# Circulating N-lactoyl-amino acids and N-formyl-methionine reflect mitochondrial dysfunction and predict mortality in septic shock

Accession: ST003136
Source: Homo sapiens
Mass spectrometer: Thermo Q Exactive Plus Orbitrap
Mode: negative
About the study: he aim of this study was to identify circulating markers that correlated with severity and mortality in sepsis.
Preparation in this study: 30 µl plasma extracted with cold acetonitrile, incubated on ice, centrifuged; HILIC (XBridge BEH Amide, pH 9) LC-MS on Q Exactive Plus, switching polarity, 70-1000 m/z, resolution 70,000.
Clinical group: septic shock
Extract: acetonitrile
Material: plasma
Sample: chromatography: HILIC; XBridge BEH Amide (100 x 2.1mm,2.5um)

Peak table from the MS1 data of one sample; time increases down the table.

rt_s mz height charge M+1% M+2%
239 195.811 3.0e5 - - -
239 175.098 1.4e5 - - -
239 232.976 1.0e5 - - -
239 106.041 6.8e4 - - -
239 323.161 4.1e4 - - -
239 378.242 3.7e4 - - -
240 82.954 8.2e5 - - -
240 230.997 3.9e5 - - -
240 223.040 1.4e5 - - -
240 234.976 1.1e5 - - -
240 179.038 8.5e4 - - -
240 74.962 7.3e4 - - -
240 138.020 4.2e4 - - -
241 119.947 2.8e5 - - -
241 307.991 1.2e5 - - -
241 182.032 1.1e5 - - -
241 685.927 1.1e5 - - -
241 121.944 1.0e5 - - -
241 180.078 1.0e5 - - -
241 185.022 7.7e4 - - -
241 250.982 7.2e4 - - -
241 613.906 5.6e4 - - -
241 90.010 5.2e4 - - -
241 153.031 4.2e4 - - -
243 243.018 9.8e5 - - -
243 261.041 9.1e5 - - -
243 121.029 9.0e5 - - -
243 539.250 5.6e5 - - -
243 227.104 3.8e5 - - -
243 263.038 3.0e5 - - -
243 174.023 2.5e5 - - -
243 239.059 2.4e5 - - -
243 319.000 2.2e5 - - -
243 320.997 1.4e5 - - -
243 215.067 1.0e5 - - -
243 98.949 9.0e4 - - -
243 127.001 8.6e4 - - -
243 447.260 6.3e4 - - -
243 84.029 4.7e4 - - -
243 135.971 3.9e4 - - -
243 100.946 3.5e4 - - -
244 271.051 6.5e5 - - -
244 541.266 5.9e5 - - -
244 443.156 3.8e5 1 23 -
244 428.957 3.5e5 - - -
244 308.078 3.4e5 - - -
244 147.030 3.3e5 - - -
244 323.081 2.7e5 - - -
244 116.051 2.7e5 - - -
244 285.086 2.3e5 - - -
244 303.012 2.2e5 - - -
244 259.013 2.2e5 - - -
244 217.052 2.0e5 - - -
244 114.936 1.5e5 - - -
244 204.080 8.6e4 - - -
245 350.002 8.6e5 - - -
245 314.994 7.2e5 - - -
245 182.028 5.6e5 - - -
245 181.019 4.9e5 - - -
245 92.024 4.0e5 - - -
245 293.012 2.8e5 - - -
245 270.975 2.6e5 - - -
245 216.981 2.5e5 - - -
245 316.990 2.4e5 - - -
245 277.015 2.3e5 - - -
245 99.020 1.6e5 - - -
245 148.991 1.2e5 - - -
245 209.067 1.2e5 - - -
245 143.046 1.2e5 - - -
246 196.048 1.1e6 - - -
246 260.082 8.4e5 1 16 44
246 263.092 7.5e5 - - -
246 206.067 5.8e5 - - -
246 261.007 5.4e5 - - -
246 428.157 2.9e5 - - -
246 356.070 2.8e5 - - -
246 233.067 2.4e5 - - -
246 91.555 2.2e5 - - -
246 88.568 2.0e5 - - -
246 165.069 2.0e5 - - -
246 247.063 1.1e5 - - -
246 217.035 7.3e4 - - -
247 269.055 1.1e6 - - -
247 215.033 1.0e6 - - -
247 360.077 9.3e5 - - -
247 71.014 7.8e5 - - -
247 207.058 7.8e5 - - -
247 227.032 7.6e5 - - -
247 185.076 7.6e5 - - -
247 74.024 6.8e5 - - -
247 328.140 6.4e5 - - -
247 93.039 5.8e5 - - -
247 425.147 5.1e5 - - -
247 296.043 4.4e5 - - -
247 301.166 4.2e5 - - -
247 291.996 4.2e5 - - -
247 222.030 3.2e5 - - -
247 593.335 3.2e5 - - -
247 246.075 3.0e5 - - -
247 217.030 2.9e5 - - -
247 359.081 2.6e5 - - -
247 89.485 2.6e5 - - -
247 220.022 2.1e5 - - -
247 92.518 1.9e5 - - -
247 314.100 1.5e5 - - -
247 117.034 1.4e5 - - -
247 781.812 1.3e5 - - -
247 153.042 1.3e5 - - -
247 277.074 1.2e5 - - -
247 217.012 1.2e5 - - -
247 195.066 1.1e5 - - -
247 246.978 1.1e5 - - -
247 399.113 1.0e5 - - -
247 289.986 1.0e5 - - -
248 207.077 9.7e5 - - -
248 75.009 8.4e5 - - -
248 174.037 7.0e5 - - -
248 115.020 5.9e5 - - -
248 328.152 5.2e5 - - -
248 118.031 4.2e5 - - -
248 160.040 3.7e5 - - -
248 309.086 3.1e5 - - -
248 126.905 3.1e5 - - -
248 196.082 2.9e5 - - -
248 723.882 2.8e5 - - -
248 364.128 2.7e5 - - -
248 337.057 2.6e5 - - -
248 339.055 1.9e5 - - -
248 114.024 1.8e5 - - -
248 144.045 1.7e5 - - -
248 149.993 1.7e5 - - -
248 146.061 1.5e5 - - -
248 88.569 1.4e5 - - -
248 267.108 1.3e5 - - -
248 238.055 1.3e5 - - -
248 746.907 1.2e5 - - -
248 262.986 1.2e5 - - -
248 196.008 8.7e4 - - -
248 245.064 6.9e4 - - -
248 305.009 6.5e4 - - -
250 627.375 1.1e6 1 36 -
250 203.071 8.5e5 - - -
250 171.027 7.9e5 - - -
250 117.056 6.3e5 - - -
250 202.068 4.8e5 - - -
250 288.986 4.4e5 - - -
250 215.073 4.1e5 - - -
250 205.078 3.6e5 - - -
250 185.043 3.1e5 - - -
250 217.080 2.4e5 - - -
250 284.071 1.7e5 - - -
250 683.910 1.5e5 - - -
250 291.000 9.5e4 - - -
250 326.094 8.7e4 - - -
251 280.070 7.3e5 - - -
251 244.094 5.5e5 - - -
251 154.062 2.9e5 - - -
251 116.972 2.8e5 - - -
251 324.097 2.7e5 - - -
251 282.068 2.5e5 - - -
251 136.052 1.7e5 - - -
251 273.075 1.3e5 - - -
251 287.990 1.0e5 - - -
252 427.218 2.5e5 - - -
252 221.006 1.5e5 - - -
252 256.059 1.5e5 - - -
252 233.103 1.5e5 - - -
252 181.010 1.2e5 - - -
252 132.027 1.0e5 - - -
252 192.998 9.3e4 - - -
252 250.073 7.7e4 - - -
252 334.043 7.2e4 - - -
252 97.030 6.5e4 - - -
253 261.088 7.0e5 - - -
253 383.192 4.8e5 - - -
253 833.806 4.0e5 - - -
253 129.019 2.2e5 - - -
253 167.013 2.1e5 - - -
253 331.033 1.5e5 - - -
253 336.657 1.3e5 2 43 -
253 173.057 1.3e5 - - -
253 125.900 8.7e4 - - -
253 287.150 7.8e4 - - -
253 177.128 7.3e4 - - -
253 118.041 6.8e4 - - -
253 159.103 3.5e4 - - -
254 339.166 4.5e5 1 13 -
254 88.996 4.4e5 - - -
254 86.207 4.4e5 - - -
254 797.829 3.9e5 - - -
254 116.072 3.6e5 - - -
254 212.090 2.8e5 - - -
254 131.084 2.7e5 - - -
254 190.072 2.0e5 - - -
254 940.925 1.2e5 - - -
254 186.077 9.8e4 - - -
254 223.098 8.6e4 - - -
254 682.695 7.3e4 2 90 -
254 173.082 6.8e4 - - -
254 306.050 5.4e4 - - -
254 151.040 5.2e4 - - -
254 156.001 5.2e4 - - -
254 242.985 4.7e4 - - -
254 241.217 3.7e4 - - -
255 906.942 5.4e5 1 29 -
255 553.229 1.6e5 - - -
255 143.046 1.5e5 - - -
255 259.155 1.2e5 - - -
255 86.206 1.1e5 - - -
255 161.082 1.1e5 - - -
255 859.809 9.6e4 - - -
255 288.120 8.1e4 - - -
255 296.074 6.4e4 - - -
255 861.805 4.3e4 - - -
255 74.033 4.3e4 - - -
255 111.009 4.2e4 - - -
257 91.051 7.4e5 - - -
257 295.140 6.4e5 - - -
257 865.878 6.2e5 - - -
257 906.905 5.5e5 - - -
257 868.888 4.5e5 1 21 -
257 90.206 3.3e5 - - -
257 269.139 3.2e5 1 13 -
257 818.853 2.7e5 - - -
257 186.052 1.9e5 - - -
257 233.078 1.8e5 - - -
257 203.092 1.3e5 - - -
257 452.077 1.2e5 - - -
257 251.129 8.3e4 - - -
257 93.097 8.3e4 - - -
257 90.204 8.0e4 - - -
257 421.125 7.7e4 - - -
257 893.784 5.2e4 - - -
257 493.147 4.9e4 - - -
257 134.054 4.7e4 - - -
257 177.077 4.0e4 - - -
257 105.019 3.3e4 - - -
258 879.867 9.2e5 1 19 -
258 92.877 3.6e5 - - -
258 857.850 2.4e5 1 27 -
258 103.015 1.8e5 - - -
258 304.122 1.6e5 - - -
258 821.853 1.4e5 - - -
258 210.088 1.3e5 - - -
258 188.093 1.3e5 - - -
258 419.229 1.1e5 - - -
258 92.876 8.7e4 - - -
258 90.428 8.6e4 - - -
258 171.103 7.0e4 - - -
258 193.964 6.8e4 - - -
258 130.931 3.8e4 - - -
258 267.091 3.6e4 - - -
259 574.092 6.8e5 1 17 7
259 251.114 6.8e5 1 17 77
259 153.030 5.3e5 - - -
259 379.034 3.8e5 - - -
259 271.155 2.9e5 - - -
259 580.112 2.2e5 - - -
259 201.088 1.6e5 - - -
259 227.129 1.4e5 - - -
259 175.097 1.1e5 - - -
259 244.059 8.7e4 - - -
259 172.958 8.3e4 - - -
259 122.025 7.2e4 - - -
259 400.097 6.1e4 - - -
259 216.088 5.7e4 - - -
259 487.132 5.4e4 - - -
259 417.213 4.9e4 - - -
260 212.002 9.6e5 1 9 5
260 85.005 6.7e5 - - -
260 124.023 6.7e5 - - -
260 350.039 6.6e5 1 12 9
260 362.084 5.4e5 - - -
260 168.012 4.0e5 - - -
260 527.213 3.1e5 1 30 -
260 394.028 2.6e5 - - -
260 294.113 2.5e5 2 25 -
260 306.058 1.6e5 - - -
260 98.007 1.1e5 - - -
260 257.140 9.4e4 - - -
260 125.900 8.4e4 - - -
260 454.050 7.5e4 - - -
260 327.024 7.2e4 - - -
260 393.045 6.4e4 - - -
260 158.939 5.6e4 - - -
260 239.024 5.4e4 - - -
260 437.034 5.3e4 - - -
260 136.040 4.8e4 - - -
260 319.021 4.7e4 - - -
260 316.051 4.6e4 - - -
260 253.217 3.3e4 - - -
261 131.035 7.0e5 - - -
261 131.046 6.7e5 - - -
261 907.901 4.3e5 1 25 -
261 410.060 3.0e5 - - -
261 244.083 2.9e5 - - -
261 412.039 2.6e5 1 15 -
261 140.010 2.1e5 - - -
261 114.936 1.2e5 - - -
261 368.049 9.5e4 - - -
261 539.250 9.5e4 - - -
261 97.005 7.5e4 - - -
261 539.139 6.8e4 - - -
261 916.865 6.5e4 - - -
261 127.981 5.3e4 - - -
263 146.046 6.6e5 - - -
263 613.360 6.4e5 1 36 9
263 207.087 1.7e5 - - -
263 170.082 1.6e5 - - -
263 184.013 5.9e4 - - -
263 106.655 4.4e4 - - -
263 325.065 4.4e4 - - -
264 244.094 6.3e5 1 10 -
264 154.062 3.4e5 - - -
264 895.890 3.0e5 - - -
264 200.104 2.7e5 - - -
264 165.077 2.4e5 - - -
264 165.005 1.8e5 - - -
264 217.053 1.6e5 - - -
264 280.071 1.3e5 - - -
264 220.063 1.1e5 - - -
264 356.099 1.0e5 - - -
264 223.009 9.4e4 - - -
264 318.997 9.2e4 - - -
264 300.039 8.1e4 - - -
264 925.900 7.7e4 - - -
264 307.090 6.2e4 - - -
264 363.105 5.0e4 - - -
264 326.082 3.9e4 - - -
265 261.029 2.9e5 - - -
265 225.113 1.6e5 - - -
265 859.833 1.5e5 1 32 -
265 247.063 1.4e5 - - -
265 275.082 1.2e5 - - -
265 155.108 7.9e4 - - -
265 798.833 7.9e4 - - -
265 201.038 5.8e4 - - -
265 201.053 4.2e4 - - -
265 282.068 3.8e4 - - -
265 140.035 3.5e4 - - -
266 212.090 3.5e5 - - -
266 833.806 2.0e5 1 29 42
266 131.084 1.9e5 - - -
266 288.091 1.4e5 - - -
266 233.026 1.2e5 - - -
266 527.286 1.1e5 - - -
266 879.831 8.5e4 - - -
266 286.039 7.8e4 - - -
266 265.044 6.2e4 - - -
266 122.024 6.0e4 - - -
266 134.047 5.5e4 - - -
266 176.994 4.4e4 - - -
266 118.992 3.8e4 - - -
266 301.021 3.5e4 - - -
267 87.045 4.6e5 - - -
267 172.062 2.3e5 - - -
267 257.140 2.1e5 - - -
267 249.113 2.1e5 - - -
267 212.023 1.5e5 - - -
267 170.083 1.4e5 - - -
267 219.078 1.3e5 - - -
267 267.124 9.2e4 - - -
267 404.048 8.9e4 - - -
267 309.086 8.2e4 - - -
267 277.083 5.7e4 - - -
267 120.057 5.4e4 - - -
267 205.123 4.9e4 - - -
267 102.038 3.9e4 - - -
267 282.156 3.9e4 - - -
268 936.916 7.8e5 1 23 -
268 152.996 5.6e5 - - -
268 283.069 4.9e5 - - -
268 124.002 2.6e5 - - -
268 181.037 2.2e5 - - -
268 146.082 2.0e5 - - -
268 234.976 1.7e5 - - -
268 567.179 1.3e5 - - -
268 368.071 1.0e5 - - -
268 184.098 9.1e4 - - -
268 300.084 7.6e4 - - -
268 322.177 6.5e4 - - -
268 236.971 6.4e4 - - -
268 430.072 6.0e4 - - -
268 94.925 5.5e4 - - -
268 123.020 3.6e4 - - -
270 98.025 6.0e5 - - -
270 99.007 2.4e5 - - -
270 116.973 1.8e5 - - -
270 223.020 1.2e5 - - -
270 312.130 1.1e5 - - -
270 246.981 9.5e4 - - -
270 194.067 7.2e4 - - -
270 92.928 7.1e4 - - -
270 204.971 6.7e4 - - -
270 122.025 6.1e4 - - -
270 263.012 4.9e4 - - -
270 147.947 4.3e4 - - -
270 158.989 3.7e4 - - -
270 135.971 3.6e4 - - -
271 283.078 7.8e5 1 9 -
